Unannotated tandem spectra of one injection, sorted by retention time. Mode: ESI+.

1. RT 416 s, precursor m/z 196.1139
98.979 (218)
107.087 (189)
111.117 (185)
122.028 (53)
131.003 (238)
134.994 (214)
135.942 (177)
136.037 (70)
138.952 (999)
139.950 (156)
148.945 (127)
149.011 (251)
156.963 (613)
162.959 (275)
164.086 (238)
166.962 (189)
167.026 (197)
174.944 (201)
174.973 (637)
179.909 (210)
180.947 (181)

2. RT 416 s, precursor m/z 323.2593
95.090 (412)
97.062 (374)
109.102 (348)
119.087 (284)
138.940 (367)
149.135 (632)
165.976 (438)
167.003 (271)
172.960 (393)
184.209 (329)
186.223 (999)
188.958 (361)
196.958 (342)
198.920 (239)
206.883 (464)
210.971 (271)
214.921 (297)
225.116 (200)
234.901 (303)
234.937 (412)
261.900 (213)
262.939 (412)
264.895 (432)
267.919 (432)
273.887 (329)
278.886 (290)
282.180 (367)
285.183 (264)
290.155 (277)
290.901 (425)
293.054 (245)
297.901 (464)
301.170 (309)
303.284 (232)
305.242 (329)
310.178 (232)

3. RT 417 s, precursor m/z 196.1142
95.049 (131)
95.088 (127)
105.011 (138)
112.992 (168)
113.944 (183)
120.953 (187)
121.025 (213)
129.022 (225)
136.936 (198)
137.940 (161)
138.950 (183)
140.950 (56)
147.932 (202)
148.945 (75)
149.062 (168)
152.953 (187)
153.968 (176)
156.964 (146)
166.956 (191)
169.012 (146)
174.826 (138)
174.884 (60)
174.950 (303)
174.974 (999)
174.994 (217)
175.972 (97)
188.023 (180)

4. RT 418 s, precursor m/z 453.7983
95.084 (185)
154.938 (177)
181.102 (212)
208.064 (166)
213.991 (216)
241.984 (220)
268.127 (266)
292.909 (251)
300.894 (174)
320.850 (150)
320.911 (177)
329.181 (216)
338.933 (251)
342.257 (197)
344.108 (208)
345.020 (201)
345.904 (212)
348.849 (247)
352.872 (266)
358.845 (181)
359.380 (166)
368.947 (231)
370.885 (548)
374.878 (301)
381.841 (212)
389.340 (154)
392.839 (185)
394.782 (201)
405.186 (204)
407.870 (150)
413.136 (201)
413.272 (293)
416.907 (247)
417.850 (166)
426.322 (239)
453.801 (999)

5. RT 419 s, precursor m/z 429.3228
109.102 (88)
118.926 (69)
141.130 (71)
144.077 (82)
154.940 (58)
162.947 (132)
180.955 (86)
181.086 (64)
224.910 (56)
262.961 (78)
276.888 (151)
287.355 (77)
293.872 (77)
294.196 (67)
295.190 (55)
296.159 (78)
306.864 (62)
311.299 (296)
312.300 (150)
312.908 (98)
319.222 (76)
321.242 (81)
321.896 (71)
328.225 (78)
328.878 (70)
331.862 (78)
332.816 (86)
336.884 (95)
338.175 (55)
346.360 (83)
365.153 (60)
366.904 (82)
367.862 (65)
376.122 (56)
422.337 (68)
429.323 (999)

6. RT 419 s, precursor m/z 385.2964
121.100 (98)
134.946 (128)
149.135 (133)
154.943 (87)
161.967 (112)
188.960 (139)
192.954 (114)
207.058 (109)
223.078 (103)
224.108 (109)
228.912 (120)
249.924 (131)
272.908 (142)
275.741 (35)
283.914 (136)
286.320 (98)
291.903 (144)
297.191 (46)
300.887 (68)
310.915 (144)
312.911 (82)
317.207 (90)
319.305 (136)
322.221 (65)
324.246 (177)
324.332 (103)
329.246 (177)
334.871 (128)
339.226 (84)
341.186 (106)
341.219 (41)
349.247 (114)
364.875 (166)
367.232 (136)
383.203 (158)
385.298 (999)

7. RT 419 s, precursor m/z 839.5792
123.116 (224)
133.086 (285)
185.079 (290)
211.095 (210)
227.175 (261)
245.137 (205)
265.254 (219)
526.341 (177)
603.933 (238)
631.792 (210)
653.538 (191)
653.607 (299)
654.605 (285)
662.767 (294)
692.785 (196)
710.677 (238)
721.659 (215)
723.232 (173)
724.802 (201)
725.326 (331)
730.061 (196)
730.675 (224)
748.709 (173)
772.524 (205)
778.621 (173)
785.014 (219)
790.511 (247)
791.518 (191)
793.552 (177)
823.663 (196)
835.687 (247)
836.036 (224)
836.486 (271)
836.672 (177)
837.544 (182)
839.581 (999)

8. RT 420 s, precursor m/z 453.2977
188.086 (435)
223.962 (292)
241.981 (603)
271.153 (487)
274.108 (318)
319.190 (415)
319.878 (318)
322.864 (298)
324.844 (324)
337.213 (292)
341.249 (324)
342.882 (389)
356.045 (279)
356.421 (376)
357.891 (279)
358.837 (272)
359.239 (272)
363.087 (324)
368.882 (415)
370.886 (519)
380.939 (454)
383.253 (279)
390.739 (324)
394.857 (279)
397.864 (337)
407.300 (357)
413.272 (967)
426.322 (422)
427.836 (500)
429.158 (318)
429.199 (435)
434.024 (428)
436.873 (370)
450.269 (493)
450.746 (324)
453.298 (999)

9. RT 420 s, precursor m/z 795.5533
184.077 (326)
187.072 (108)
222.009 (93)
290.932 (170)
345.653 (163)
427.251 (122)
454.290 (108)
459.304 (77)
475.234 (91)
526.788 (91)
542.730 (91)
562.812 (165)
598.209 (79)
599.378 (127)
604.764 (74)
608.563 (74)
637.276 (122)
638.759 (144)
652.600 (86)
655.598 (127)
656.582 (98)
685.564 (137)
690.707 (113)
706.741 (91)
731.702 (108)
732.128 (91)
733.539 (163)
734.526 (81)
735.533 (91)
737.555 (84)
747.093 (108)
756.500 (98)
792.579 (129)
792.616 (113)
792.655 (117)
795.550 (999)

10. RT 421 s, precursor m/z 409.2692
149.025 (479)
159.000 (578)
184.078 (999)
252.135 (396)
262.123 (726)
263.161 (413)
264.269 (446)
290.901 (627)
292.911 (454)
297.905 (570)
298.905 (479)
302.879 (471)
310.925 (471)
314.917 (446)
316.839 (611)
321.217 (446)
327.872 (454)
329.909 (553)
330.938 (438)
337.206 (446)
339.222 (405)
341.256 (471)
346.882 (438)
348.872 (413)
350.882 (520)
352.842 (413)
352.884 (446)
354.204 (586)
357.229 (380)
357.395 (611)
362.860 (512)
370.876 (611)
388.268 (421)
388.901 (503)
406.714 (595)
407.344 (520)

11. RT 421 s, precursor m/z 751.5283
97.070 (65)
129.047 (65)
135.003 (68)
137.132 (93)
164.007 (63)
184.072 (65)
185.133 (63)
226.959 (79)
266.169 (69)
279.262 (69)
294.323 (58)
307.293 (70)
337.274 (75)
389.312 (61)
411.108 (82)
414.282 (63)
424.832 (61)
537.803 (73)
560.128 (56)
568.762 (69)
577.510 (96)
582.763 (58)
609.544 (66)
609.786 (63)
610.721 (68)
613.550 (83)
620.706 (62)
622.120 (58)
633.268 (77)
653.719 (63)
659.400 (103)
686.685 (75)
686.790 (69)
693.670 (79)
708.515 (65)
751.526 (999)

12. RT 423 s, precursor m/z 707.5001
184.077 (136)
226.959 (23)
283.197 (40)
303.991 (33)
414.837 (42)
444.040 (29)
459.834 (16)
473.228 (31)
476.823 (25)
504.783 (41)
528.237 (23)
528.763 (27)
536.789 (23)
565.544 (29)
571.847 (29)
573.780 (19)
583.729 (25)
590.964 (42)
601.363 (21)
602.012 (21)
602.247 (23)
603.253 (25)
604.730 (24)
616.820 (22)
622.403 (17)
638.714 (44)
647.050 (23)
690.006 (18)
696.120 (26)
705.318 (19)
705.466 (20)
705.615 (21)
705.805 (17)
707.501 (999)

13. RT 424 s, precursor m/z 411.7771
115.958 (518)
163.015 (423)
192.962 (445)
198.949 (365)
208.955 (379)
214.923 (438)
269.897 (379)
272.893 (394)
298.902 (416)
301.136 (387)
313.215 (496)
314.903 (372)
322.213 (452)
324.855 (445)
326.964 (387)
329.925 (503)
332.849 (452)
334.867 (656)
335.002 (379)
337.173 (423)
337.205 (999)
339.226 (365)
341.263 (430)
345.212 (940)
352.877 (554)
354.875 (401)
364.226 (780)
367.717 (423)
368.886 (401)
370.886 (962)
372.898 (569)
373.179 (365)
381.397 (489)
381.784 (423)
388.902 (642)
409.786 (372)

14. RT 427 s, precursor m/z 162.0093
88.951 (460)
97.990 (356)
101.952 (382)
104.008 (382)
105.072 (469)
120.084 (452)
121.089 (521)
122.953 (547)
124.985 (87)
126.921 (191)
133.981 (547)
134.095 (999)
134.909 (217)
134.943 (365)
135.107 (426)
136.002 (217)
136.076 (434)
136.950 (478)
141.977 (521)
145.084 (495)
147.086 (400)
148.113 (660)
149.120 (321)
157.957 (391)

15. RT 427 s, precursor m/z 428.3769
108.090 (464)
111.124 (526)
118.919 (535)
136.932 (421)
137.058 (517)
144.098 (412)
162.949 (999)
163.017 (473)
183.912 (394)
201.155 (447)
208.981 (561)
213.985 (561)
235.105 (552)
239.127 (482)
246.997 (473)
247.176 (500)
250.308 (570)
260.049 (421)
262.922 (570)
264.271 (806)
276.899 (394)
307.716 (430)
310.890 (526)
311.181 (464)
312.834 (517)
317.196 (447)
319.202 (482)
330.927 (421)
347.193 (464)
350.192 (508)
356.222 (403)
364.883 (491)
366.878 (552)
369.302 (438)
370.339 (473)
370.853 (482)

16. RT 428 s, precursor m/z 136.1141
94.062 (257)
106.065 (415)
118.062 (380)
120.082 (824)
120.114 (275)
121.088 (491)
122.089 (637)
124.974 (380)
134.097 (298)
136.112 (999)

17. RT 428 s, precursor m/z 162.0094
104.012 (452)
106.965 (467)
115.947 (401)
119.968 (394)
120.079 (365)
122.096 (262)
124.976 (999)
125.981 (387)
126.861 (211)
133.982 (496)
134.101 (357)
134.941 (109)
134.957 (284)
135.080 (343)
135.103 (292)
136.074 (394)
136.113 (467)
136.946 (277)
138.038 (518)
143.035 (131)
145.956 (197)
146.083 (809)
146.100 (102)
147.086 (284)
148.113 (430)
149.128 (481)
153.115 (153)

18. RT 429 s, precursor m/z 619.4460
104.107 (183)
195.102 (116)
238.225 (121)
262.935 (134)
303.242 (108)
322.267 (111)
352.909 (126)
372.964 (129)
407.842 (126)
414.817 (111)
414.845 (129)
426.832 (170)
434.850 (103)
451.845 (106)
455.979 (106)
460.846 (98)
463.708 (108)
464.814 (100)
467.810 (103)
468.779 (129)
475.998 (116)
477.989 (88)
486.169 (157)
496.775 (108)
499.298 (180)
503.196 (139)
516.394 (113)
516.841 (93)
524.808 (149)
529.482 (113)
530.307 (93)
533.791 (131)
540.007 (108)
553.109 (111)
555.452 (95)
619.449 (999)

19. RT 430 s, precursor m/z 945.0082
266.172 (340)
274.104 (370)
322.278 (999)
323.280 (580)
425.271 (400)
475.243 (470)
591.811 (180)
606.209 (230)
628.300 (360)
644.026 (370)
644.092 (250)
732.677 (610)
757.771 (430)
761.138 (290)
761.665 (330)
771.711 (520)
772.699 (599)
775.708 (390)
788.705 (420)
789.812 (230)
806.058 (360)
806.606 (670)
812.807 (320)
815.778 (460)
816.653 (520)
826.716 (530)
838.702 (460)
840.714 (260)
844.695 (290)
864.721 (340)
904.992 (470)
911.776 (370)
944.995 (390)

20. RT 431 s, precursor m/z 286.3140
104.109 (443)
112.992 (478)
119.089 (374)
122.955 (426)
125.005 (999)
126.006 (426)
132.926 (460)
136.929 (356)
150.951 (391)
156.963 (391)
164.926 (469)
166.060 (408)
172.955 (591)
176.884 (504)
178.950 (504)
180.957 (487)
184.078 (400)
189.955 (469)
192.960 (478)
196.084 (469)
196.944 (487)
198.895 (487)
198.914 (426)
208.921 (365)
216.985 (521)
226.914 (408)
234.928 (417)
237.927 (547)
238.972 (660)
242.929 (382)
252.868 (504)
252.947 (460)
260.919 (487)
261.913 (582)
271.924 (434)
284.347 (513)

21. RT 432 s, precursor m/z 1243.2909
253.109 (280)
261.099 (388)
322.279 (999)
323.279 (216)
698.349 (293)
782.607 (121)
814.669 (178)
840.611 (255)
944.039 (159)
1081.229 (159)
1151.397 (140)

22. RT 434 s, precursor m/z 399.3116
111.119 (62)
125.003 (68)
129.072 (70)
147.117 (74)
166.063 (62)
180.960 (70)
184.072 (71)
191.015 (69)
212.947 (71)
217.104 (134)
235.047 (82)
242.926 (74)
243.053 (70)
243.914 (84)
246.150 (88)
256.001 (68)
269.880 (77)
276.925 (65)
295.208 (79)
297.898 (77)
307.998 (88)
311.290 (74)
312.887 (135)
313.200 (70)
317.210 (79)
319.197 (75)
323.189 (85)
330.395 (115)
336.884 (83)
338.204 (66)
341.234 (89)
351.266 (82)
361.198 (82)
365.883 (68)
374.892 (97)
399.311 (999)

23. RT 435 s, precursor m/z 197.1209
98.978 (238)
112.994 (223)
113.942 (162)
116.933 (264)
116.979 (71)
120.953 (274)
134.944 (223)
135.003 (274)
137.025 (249)
138.953 (791)
139.955 (238)
140.955 (223)
149.066 (269)
152.967 (325)
154.030 (96)
154.948 (264)
156.963 (923)
157.957 (223)
158.862 (76)
158.973 (198)
167.023 (284)
169.136 (193)
174.974 (999)
176.979 (634)
177.002 (254)
182.100 (279)
194.916 (228)
194.997 (309)

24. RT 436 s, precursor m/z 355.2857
121.108 (930)
135.119 (689)
137.023 (689)
137.132 (551)
165.051 (574)
194.907 (184)
208.935 (689)
214.923 (287)
222.915 (471)
225.905 (700)
230.933 (999)
232.931 (551)
240.922 (551)
241.867 (436)
248.948 (643)
255.868 (539)
258.879 (368)
260.880 (379)
260.926 (873)
278.896 (804)
282.919 (310)
285.106 (276)
294.900 (379)
295.201 (471)
297.901 (597)
302.899 (287)
313.932 (517)
316.158 (356)
318.765 (321)
329.383 (620)
336.895 (643)
337.396 (597)
338.347 (643)

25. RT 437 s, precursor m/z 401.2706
101.950 (119)
128.106 (142)
135.013 (119)
137.018 (145)
147.083 (140)
159.047 (158)
163.013 (150)
210.968 (132)
223.105 (107)
239.040 (168)
240.874 (107)
268.884 (132)
270.057 (155)
274.902 (147)
279.215 (130)
282.186 (137)
294.903 (147)
295.861 (112)
299.186 (122)
300.190 (153)
300.845 (140)
300.918 (153)
304.863 (173)
307.925 (114)
312.292 (125)
317.208 (254)
319.196 (193)
320.897 (155)
335.359 (147)
343.196 (147)
345.231 (127)
348.195 (135)
355.232 (119)
361.965 (119)
366.367 (145)
399.312 (999)

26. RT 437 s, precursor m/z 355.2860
91.056 (480)
95.096 (401)
105.070 (433)
107.087 (464)
109.102 (464)
123.116 (464)
133.102 (503)
135.114 (448)
147.119 (362)
149.135 (330)
163.149 (362)
175.155 (999)
180.912 (590)
184.071 (448)
194.919 (677)
196.905 (322)
197.117 (338)
212.923 (456)
216.947 (370)
222.903 (354)
230.930 (488)
231.927 (346)
245.222 (346)
248.937 (330)
252.906 (283)
259.061 (472)
276.889 (488)
285.183 (291)
290.922 (330)
312.913 (346)
318.108 (307)
318.885 (582)
325.049 (401)
337.900 (456)
338.153 (393)
355.285 (944)

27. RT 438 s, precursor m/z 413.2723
104.117 (552)
123.119 (479)
125.000 (772)
133.068 (503)
139.069 (455)
140.960 (406)
163.016 (634)
166.065 (536)
181.027 (430)
192.959 (390)
202.048 (715)
218.948 (560)
223.129 (422)
225.116 (544)
256.907 (455)
265.121 (406)
274.972 (422)
295.194 (422)
314.861 (455)
316.863 (495)
318.988 (422)
323.293 (479)
331.214 (430)
335.866 (414)
337.208 (845)
338.220 (495)
342.890 (641)
345.209 (999)
346.227 (406)
346.856 (422)
347.216 (634)
352.871 (755)
355.235 (455)
358.242 (512)
363.219 (479)
371.263 (406)

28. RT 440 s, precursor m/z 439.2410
131.001 (155)
136.929 (125)
161.962 (128)
162.946 (117)
179.184 (117)
207.141 (149)
211.153 (120)
225.104 (181)
242.970 (130)
243.072 (120)
262.929 (155)
278.132 (141)
297.187 (120)
303.201 (123)
306.896 (152)
312.883 (125)
313.848 (144)
319.198 (655)
320.198 (354)
320.904 (179)
327.893 (221)
328.871 (136)
335.144 (168)
337.209 (999)
339.211 (152)
339.237 (266)
339.861 (128)
351.979 (197)
355.216 (139)
363.186 (130)
364.841 (125)
388.355 (165)
396.884 (152)
417.163 (136)
436.769 (128)
437.194 (117)

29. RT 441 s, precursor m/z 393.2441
107.083 (471)
122.114 (352)
134.022 (424)
142.027 (440)
149.024 (512)
156.941 (384)
163.954 (424)
174.992 (344)
193.130 (416)
229.090 (431)
232.925 (384)
252.150 (639)
253.914 (448)
256.887 (408)
260.932 (376)
272.910 (543)
276.886 (352)
281.137 (471)
291.108 (368)
295.195 (376)
297.991 (456)
303.187 (384)
304.898 (376)
310.871 (360)
312.922 (464)
319.197 (408)
333.161 (448)
333.361 (480)
337.206 (999)
340.220 (743)
341.197 (368)
341.385 (448)
346.174 (376)
352.958 (408)
354.882 (448)
391.247 (392)

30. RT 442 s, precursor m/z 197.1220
48.047 (26)
97.104 (201)
112.990 (193)
121.026 (214)
122.944 (219)
125.939 (394)
131.010 (219)
134.941 (163)
136.053 (206)
136.934 (240)
138.952 (635)
139.045 (274)
140.957 (412)
149.015 (283)
152.960 (249)
153.956 (261)
156.965 (635)
157.964 (450)
158.974 (802)
160.000 (283)
167.041 (270)
168.971 (330)
169.103 (300)
170.051 (232)
171.088 (244)
174.975 (999)
175.139 (43)
175.983 (283)
176.985 (394)
191.938 (184)
192.989 (244)
193.994 (232)

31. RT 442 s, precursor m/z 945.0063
341.175 (537)
342.187 (649)
349.255 (949)
360.078 (275)
513.494 (225)
561.274 (187)
626.789 (512)
649.492 (587)
675.115 (549)
756.555 (562)
804.658 (487)
806.584 (362)
813.171 (512)
813.664 (474)
824.669 (662)
825.298 (250)
828.377 (450)
830.727 (587)
832.586 (487)
841.130 (175)
846.014 (649)
847.016 (574)
863.691 (200)
864.013 (400)
866.378 (799)
866.958 (574)
877.355 (549)
911.734 (462)
920.046 (424)
927.801 (150)
942.095 (724)
945.019 (999)

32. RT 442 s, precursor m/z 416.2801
91.058 (447)
104.107 (447)
123.116 (455)
149.135 (430)
192.956 (382)
223.016 (406)
227.055 (455)
236.239 (536)
236.983 (366)
239.129 (447)
249.135 (455)
262.155 (414)
273.156 (455)
276.886 (512)
288.077 (528)
307.199 (439)
321.209 (536)
322.217 (374)
322.903 (374)
327.004 (382)
327.879 (528)
339.218 (382)
342.054 (398)
345.223 (495)
348.208 (447)
349.195 (999)
356.087 (471)
357.240 (447)
357.830 (455)
359.822 (406)
359.882 (495)
366.417 (447)
371.232 (715)
378.271 (479)
385.161 (366)
416.280 (747)

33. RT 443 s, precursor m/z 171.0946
91.056 (451)
95.085 (393)
105.000 (284)
110.977 (999)
115.030 (342)
116.063 (174)
116.934 (599)
125.935 (97)
129.065 (400)
130.084 (271)
134.946 (322)
140.955 (239)
142.949 (419)
144.813 (142)
144.998 (245)
149.025 (342)
150.021 (438)
150.099 (135)
151.916 (84)
153.024 (361)
153.892 (77)
154.079 (39)
154.950 (335)
166.011 (367)

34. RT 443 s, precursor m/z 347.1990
109.100 (265)
134.943 (921)
162.954 (656)
213.150 (640)
218.951 (827)
226.902 (718)
234.886 (624)
237.084 (734)
240.902 (671)
241.109 (905)
244.931 (609)
247.060 (999)
250.869 (874)
269.116 (874)
285.903 (718)
317.185 (453)
345.183 (531)

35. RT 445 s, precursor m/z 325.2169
128.990 (411)
131.090 (305)
135.119 (347)
138.935 (361)
171.031 (319)
186.229 (347)
193.081 (312)
197.880 (283)
200.885 (283)
201.904 (439)
204.941 (347)
214.921 (418)
220.911 (397)
226.905 (708)
227.094 (128)
234.932 (446)
244.922 (404)
256.868 (234)
262.916 (376)
264.270 (85)
271.003 (524)
272.887 (290)
274.879 (298)
281.895 (432)
282.136 (198)
287.912 (489)
292.931 (241)
300.852 (276)
317.153 (404)
317.180 (999)
320.187 (234)

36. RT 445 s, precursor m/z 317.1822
95.088 (224)
97.968 (271)
109.098 (224)
109.966 (208)
110.974 (358)
120.092 (322)
124.994 (307)
127.013 (248)
129.989 (260)
137.024 (236)
138.059 (252)
143.001 (287)
152.950 (208)
153.024 (476)
160.028 (256)
161.008 (216)
166.029 (342)
168.100 (240)
169.051 (216)
171.032 (417)
175.031 (248)
177.046 (275)
181.051 (268)
186.063 (208)
203.894 (283)
211.040 (220)
227.097 (256)
243.053 (248)
259.103 (216)
261.125 (413)
267.135 (268)
271.934 (299)
279.128 (240)
305.148 (236)
307.171 (240)
317.183 (999)

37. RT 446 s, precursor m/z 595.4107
135.112 (154)
150.133 (172)
193.067 (172)
255.057 (189)
273.179 (193)
285.181 (161)
301.208 (319)
302.886 (147)
317.183 (999)
319.202 (200)
323.197 (158)
326.205 (186)
335.192 (459)
336.203 (161)
337.886 (144)
345.220 (168)
353.189 (144)
356.955 (161)
368.935 (151)
418.282 (224)
429.781 (182)
431.387 (158)
438.272 (189)
438.822 (144)
444.271 (154)
460.816 (144)
464.823 (168)
472.842 (210)
489.360 (214)
492.398 (193)
529.807 (186)
533.773 (193)
562.075 (147)
568.154 (193)
593.323 (221)
595.406 (172)

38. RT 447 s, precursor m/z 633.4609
104.107 (38)
125.096 (30)
125.134 (42)
178.117 (35)
226.968 (44)
266.946 (33)
267.180 (27)
268.294 (27)
273.176 (26)
286.184 (28)
307.046 (35)
308.984 (37)
317.175 (31)
323.207 (27)
341.249 (56)
348.010 (31)
352.879 (30)
365.267 (27)
368.679 (40)
382.128 (39)
385.798 (26)
391.129 (48)
393.012 (35)
405.302 (37)
419.332 (39)
432.843 (33)
462.839 (26)
463.760 (32)
466.859 (33)
490.350 (32)
493.803 (33)
495.388 (28)
545.223 (31)
557.118 (27)
567.362 (46)
633.462 (999)

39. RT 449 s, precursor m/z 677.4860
168.061 (145)
185.093 (124)
198.079 (161)
235.124 (183)
331.177 (177)
360.857 (150)
368.259 (118)
371.413 (72)
408.912 (113)
409.846 (124)
410.281 (166)
421.156 (196)
426.343 (169)
460.218 (107)
464.784 (78)
477.236 (81)
480.573 (177)
494.254 (94)
503.840 (97)
527.286 (107)
559.399 (102)
571.799 (105)
579.343 (129)
581.779 (99)
589.151 (89)
592.799 (67)
596.342 (115)
596.492 (175)
597.163 (121)
602.755 (129)
612.788 (150)
613.695 (99)
617.027 (89)
629.313 (118)
635.022 (126)
677.488 (999)

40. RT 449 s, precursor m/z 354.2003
107.048 (475)
110.977 (335)
115.062 (475)
124.996 (268)
135.117 (317)
139.073 (250)
152.957 (225)
161.967 (244)
173.088 (378)
180.957 (292)
197.100 (256)
198.077 (268)
201.096 (268)
222.909 (225)
223.103 (305)
226.911 (341)
236.924 (219)
245.879 (335)
258.882 (219)
262.906 (268)
267.164 (280)
274.889 (305)
277.098 (341)
282.899 (469)
283.907 (512)
285.175 (646)
286.185 (847)
292.911 (219)
303.184 (999)
304.188 (896)
305.214 (396)
321.913 (445)
332.225 (274)
335.148 (420)
335.193 (274)
338.219 (286)

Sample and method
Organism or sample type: Homo sapiens
Instrument: maXis
Preparation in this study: Sputum extracted sequentially with ethyl acetate then methanol, dried and redissolved in methanol. Bruker maXis qTOF, water/acetonitrile gradient with 0.1% formic acid, 840 s run, positive ion data-dependent MS/MS.
Extract: ethyl acetate then methanol
Material: sputum
Method: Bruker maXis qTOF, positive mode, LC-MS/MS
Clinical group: cystic fibrosis
Study: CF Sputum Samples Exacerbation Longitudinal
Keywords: cystic fibrosis, sputum
Repository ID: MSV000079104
